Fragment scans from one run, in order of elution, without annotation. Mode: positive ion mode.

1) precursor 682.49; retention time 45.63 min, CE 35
422.38	66
423.35	84
424.36	89
425.38	52
498.41	100
499.39	93
500.37	30
612.61	29
623.00	26
664.58	26

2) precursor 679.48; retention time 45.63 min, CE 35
405.81	15
422.31	83
423.35	39
478.35	30
479.28	25
496.40	50
497.37	41
643.70	18
660.45	57
661.52	100

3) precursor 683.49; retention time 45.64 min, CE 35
423.26	35
424.25	73
425.44	100
483.22	28
498.28	40
499.26	95
500.34	100
541.33	37
647.30	30
665.08	78

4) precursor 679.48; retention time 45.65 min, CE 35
381.73	33
423.25	100
424.07	65
479.54	36
498.55	38
499.46	47
569.44	45
662.01	57
662.68	46
663.52	53

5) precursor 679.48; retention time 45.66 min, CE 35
422.34	30
423.21	51
424.36	29
479.33	46
497.27	100
498.27	35
626.08	20
644.47	27
661.54	90
662.28	52

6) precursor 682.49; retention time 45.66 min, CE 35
423.26	89
424.48	72
425.43	100
451.20	29
479.92	29
497.62	32
498.39	90
499.50	70
663.34	53
664.25	61

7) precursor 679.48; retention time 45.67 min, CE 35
422.34	36
423.33	30
478.68	25
496.48	59
497.44	29
517.38	48
586.97	25
643.38	21
660.31	35
661.42	100

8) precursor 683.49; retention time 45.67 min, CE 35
424.36	91
425.30	52
426.40	31
497.48	34
498.49	100
499.39	69
500.31	86
542.62	53
624.27	31
665.43	92

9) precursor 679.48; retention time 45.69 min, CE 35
281.18	43
422.73	73
423.68	67
424.38	72
481.62	34
498.64	58
649.22	33
662.11	72
663.05	93
664.17	100

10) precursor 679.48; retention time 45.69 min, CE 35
422.19	40
423.41	100
424.43	22
479.25	36
480.51	33
496.51	37
497.45	73
498.43	52
661.43	51
662.36	26

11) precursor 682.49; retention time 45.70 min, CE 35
423.33	56
424.18	100
425.43	42
481.36	53
497.68	70
498.53	56
499.32	64
613.25	30
663.42	33
664.44	83

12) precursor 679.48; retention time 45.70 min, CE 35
422.25	68
423.23	52
479.33	14
496.42	38
497.60	23
499.09	14
516.90	13
647.47	15
660.41	34
661.31	100

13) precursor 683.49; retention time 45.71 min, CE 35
239.27	27
423.30	58
424.41	55
425.30	56
442.56	31
497.85	49
499.47	41
500.44	72
665.01	100
665.72	31

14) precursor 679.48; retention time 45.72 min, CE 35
423.29	65
479.32	41
497.36	100
498.37	37
499.59	45
619.07	43
645.19	47
661.66	91
663.52	100
664.19	43

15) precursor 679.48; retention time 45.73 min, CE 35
422.37	100
423.26	90
424.16	36
479.11	35
496.35	37
497.41	49
498.29	24
517.56	23
661.41	65
662.22	41

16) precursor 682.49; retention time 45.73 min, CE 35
424.37	28
425.42	31
442.52	31
481.45	36
497.43	83
498.40	45
499.28	100
646.55	32
663.41	32
664.51	64

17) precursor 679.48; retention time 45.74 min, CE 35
422.30	94
423.27	40
478.30	20
479.48	43
496.36	52
497.40	56
633.47	33
652.07	23
660.68	100
661.49	71

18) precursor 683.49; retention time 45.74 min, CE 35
423.32	52
424.37	74
425.36	50
480.23	70
499.34	100
500.29	89
541.38	65
595.35	51
664.72	51
665.37	53

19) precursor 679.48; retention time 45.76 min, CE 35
422.07	36
423.21	36
478.55	28
497.47	68
498.27	32
499.49	39
518.24	39
644.93	31
662.22	41
663.18	100

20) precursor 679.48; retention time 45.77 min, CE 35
422.25	49
423.15	83
434.83	22
478.45	34
479.47	33
496.38	44
497.26	100
498.20	22
661.31	58
662.29	59

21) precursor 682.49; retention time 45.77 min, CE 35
422.39	29
423.32	46
424.38	51
425.28	34
481.08	26
497.54	30
498.58	76
499.46	100
663.36	45
664.24	39

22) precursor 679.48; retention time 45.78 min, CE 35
285.26	6
357.10	7
422.29	46
423.33	9
441.39	7
478.39	10
496.46	17
497.33	21
642.91	13
661.17	100

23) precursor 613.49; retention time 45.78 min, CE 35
285.23	6
287.33	11
309.34	10
503.51	12
515.45	6
521.42	40
529.41	8
539.48	8
577.49	6
595.42	100

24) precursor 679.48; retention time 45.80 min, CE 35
422.70	38
424.13	43
426.46	35
497.53	90
498.57	27
499.62	26
645.44	27
662.11	73
663.48	100
664.41	24

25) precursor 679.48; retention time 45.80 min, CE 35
422.30	100
423.34	78
479.50	27
496.26	39
497.35	82
498.38	23
611.45	29
644.60	28
661.37	88
662.47	48

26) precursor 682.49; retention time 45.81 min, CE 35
422.49	33
423.35	66
424.43	73
442.18	20
480.55	20
498.01	82
499.34	89
608.37	49
663.36	100
664.39	49

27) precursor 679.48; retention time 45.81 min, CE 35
422.16	38
423.36	30
478.44	15
479.50	21
496.30	56
497.48	68
517.38	37
604.39	14
660.44	100
661.46	70

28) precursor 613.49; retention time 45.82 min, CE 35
285.29	5
287.37	13
309.28	10
361.44	6
503.39	10
515.37	6
521.43	38
529.38	8
539.45	9
595.52	100

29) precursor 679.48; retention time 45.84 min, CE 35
260.47	26
345.52	35
423.38	37
443.09	32
500.94	36
606.44	34
619.28	30
661.57	100
662.78	58
663.61	45

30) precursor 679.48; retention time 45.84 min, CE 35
339.41	22
422.41	46
423.45	65
479.43	23
496.48	26
497.50	44
634.68	21
643.52	25
661.42	100
662.43	29

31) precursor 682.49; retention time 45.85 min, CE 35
422.31	44
423.51	78
424.46	39
425.32	36
480.29	44
498.34	100
499.46	79
500.48	43
608.36	37
664.38	53

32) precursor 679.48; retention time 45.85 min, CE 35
339.32	15
422.19	40
423.29	23
495.42	18
496.31	29
497.38	21
517.28	13
625.50	16
660.31	51
661.45	100

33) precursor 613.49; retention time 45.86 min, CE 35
285.43	5
287.24	12
309.29	10
503.41	13
515.36	6
521.56	37
529.51	8
539.49	10
577.38	6
595.44	100

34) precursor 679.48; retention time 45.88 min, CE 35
423.40	32
424.43	54
465.47	26
499.54	38
537.53	26
644.58	26
661.59	41
662.82	100
663.70	48
664.55	26

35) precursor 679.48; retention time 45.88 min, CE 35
422.22	72
423.34	69
440.14	27
479.18	21
496.36	42
497.42	68
498.57	39
644.67	21
661.38	100
662.33	82

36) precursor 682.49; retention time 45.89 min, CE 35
423.16	44
424.23	55
425.29	60
497.62	77
498.61	54
499.54	43
622.58	37
636.64	57
663.64	51
664.59	100

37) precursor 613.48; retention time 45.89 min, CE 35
285.22	6
287.35	15
309.33	10
503.52	14
515.38	7
521.38	41
529.39	9
539.38	10
577.51	6
595.44	100

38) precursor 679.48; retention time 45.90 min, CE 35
421.50	16
422.28	33
423.30	31
496.44	34
497.40	25
517.24	17
642.46	13
643.49	29
660.31	43
661.39	100

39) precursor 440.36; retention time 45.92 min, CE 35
421.39	2
423.19	100
424.23	11

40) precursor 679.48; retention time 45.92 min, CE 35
423.50	54
424.42	44
480.35	56
497.28	65
498.41	63
499.44	31
645.32	30
648.75	39
662.30	46
663.36	100

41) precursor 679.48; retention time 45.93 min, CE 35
422.61	73
423.30	46
496.33	28
497.29	64
498.18	21
598.71	36
644.52	35
648.56	24
661.05	61
662.07	100

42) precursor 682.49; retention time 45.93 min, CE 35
423.33	60
424.32	66
425.35	45
481.63	35
497.76	40
499.18	83
608.55	80
646.34	34
663.45	50
664.32	100

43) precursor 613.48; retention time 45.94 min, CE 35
285.32	6
287.33	16
309.28	12
503.37	12
515.38	6
521.47	39
529.38	9
539.40	11
577.51	6
595.45	100

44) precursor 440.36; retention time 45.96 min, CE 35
421.27	1
423.18	100
424.19	15

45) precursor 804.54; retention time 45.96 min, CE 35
478.41	5
496.44	8
548.43	19
589.25	6
621.60	5
641.47	3
662.43	3
705.63	3
772.39	100
785.36	6

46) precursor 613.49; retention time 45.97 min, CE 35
285.23	7
287.26	15
309.29	11
501.45	6
503.55	11
515.56	7
521.45	41
529.44	8
539.45	10
595.42	100

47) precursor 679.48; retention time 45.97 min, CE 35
422.72	34
423.46	16
424.22	44
479.37	25
480.45	32
497.73	40
498.46	23
499.38	22
662.41	34
663.36	100

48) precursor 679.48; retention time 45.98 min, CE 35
422.42	19
423.35	65
479.57	25
491.23	17
496.49	19
497.25	42
498.34	24
513.53	16
661.57	82
662.51	100

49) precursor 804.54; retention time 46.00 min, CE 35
496.31	12
548.41	17
589.08	7
642.48	6
772.38	100
773.46	53
784.26	10
785.50	23
786.51	8
787.50	8

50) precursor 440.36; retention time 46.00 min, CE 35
423.18	100

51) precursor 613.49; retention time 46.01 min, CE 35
269.38	5
287.31	12
309.29	8
311.38	5
503.48	8
515.51	7
521.48	34
529.44	6
539.45	10
595.45	100

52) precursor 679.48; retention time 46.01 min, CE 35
422.36	20
424.34	36
481.39	17
496.78	21
497.59	25
498.32	34
499.46	22
637.17	22
662.52	82
663.43	100

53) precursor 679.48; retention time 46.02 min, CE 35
422.27	22
423.22	47
424.26	21
497.30	50
539.20	33
552.56	26
611.37	28
643.51	31
661.53	100
662.39	51

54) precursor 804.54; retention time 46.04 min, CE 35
478.33	5
496.53	8
548.45	20
549.65	4
641.48	10
642.47	6
772.39	100
773.53	38
785.35	11
786.41	6

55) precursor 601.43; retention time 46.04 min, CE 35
221.16	10
361.35	11
375.36	7
509.49	14
540.33	18
541.34	20
542.43	8
565.47	27
582.70	24
583.40	100

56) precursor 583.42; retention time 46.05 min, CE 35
221.18	7
233.25	5
361.32	5
375.38	5
415.33	5
483.31	4
491.55	13
525.40	6
547.45	13
565.38	100

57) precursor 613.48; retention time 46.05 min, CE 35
285.27	6
287.24	13
309.27	10
311.38	6
503.36	15
515.33	6
521.45	44
529.45	8
539.47	12
595.41	100

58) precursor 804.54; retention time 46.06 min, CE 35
478.31	8
479.38	5
496.43	7
497.44	5
548.36	10
549.46	9
590.44	6
772.61	56
773.45	100
787.50	8

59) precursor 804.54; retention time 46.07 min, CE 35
478.38	6
496.39	14
497.40	6
548.39	9
589.31	5
621.25	4
772.32	100
773.45	43
785.71	5
786.34	8

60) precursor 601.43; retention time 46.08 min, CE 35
221.13	9
233.17	8
415.30	10
491.40	11
509.39	13
540.33	16
541.39	16
565.39	29
582.60	22
583.42	100

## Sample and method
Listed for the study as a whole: Physcomitrium patens, blank sample
Instrument: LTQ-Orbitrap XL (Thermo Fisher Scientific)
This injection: tissue: gametophore; treatment: 15N treatment; strain: Gransden; organism: Physcomitrium patens
Project: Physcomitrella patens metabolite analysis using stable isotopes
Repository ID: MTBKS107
